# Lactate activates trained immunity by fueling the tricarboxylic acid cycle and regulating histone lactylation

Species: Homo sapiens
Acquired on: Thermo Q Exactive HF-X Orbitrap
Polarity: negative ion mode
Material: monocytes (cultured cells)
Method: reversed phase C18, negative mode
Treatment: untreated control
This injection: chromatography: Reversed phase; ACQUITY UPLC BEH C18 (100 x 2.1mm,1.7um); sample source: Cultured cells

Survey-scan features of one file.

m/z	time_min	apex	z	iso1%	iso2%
338.144	7.79	4.0e3	-	-	-
379.211	7.79	3.8e3	-	-	-
297.048	7.80	1.7e4	-	-	-
293.213	7.80	1.2e4	-	-	-
248.080	7.80	5.0e3	-	-	-
167.035	7.80	4.9e3	-	-	-
283.062	7.80	4.1e3	-	-	-
306.208	7.80	3.8e3	-	-	-
307.192	7.81	8.7e3	-	-	-
331.192	7.81	6.3e3	-	-	-
237.150	7.81	3.5e4	1	15	-
200.990	7.82	1.1e4	-	-	-
201.150	7.84	1.3e4	-	-	-
275.166	7.84	4.6e3	-	-	-
200.012	7.84	5.8e4	1	10	30
335.224	7.84	2.9e4	1	19	-
271.192	7.84	2.3e4	1	20	-
331.250	7.85	1.4e4	1	21	-
295.183	7.85	6.1e3	-	-	-
199.134	7.86	2.5e4	1	14	-
277.145	7.86	2.9e4	1	17	-
344.164	7.86	5.3e3	-	-	-
308.187	7.86	4.0e3	-	-	-
354.193	7.87	7.8e3	-	-	-
321.208	7.88	1.0e4	-	-	-
253.181	7.88	7.7e3	-	-	-
285.127	7.88	7.0e3	-	-	-
314.144	7.88	4.5e3	-	-	-
240.946	7.88	4.4e3	-	-	-
239.166	7.89	1.0e4	-	-	-
279.161	7.89	5.5e3	-	-	-
255.161	7.89	4.8e3	-	-	-
217.099	7.90	4.5e3	-	-	-
322.211	7.90	4.2e3	-	-	-
162.049	7.90	3.9e3	-	-	-
287.166	7.91	1.9e4	1	17	-
283.192	7.91	1.6e4	1	18	-
287.223	7.91	1.6e4	-	-	-
350.144	7.91	6.0e3	-	-	-
379.279	7.91	5.5e3	-	-	-
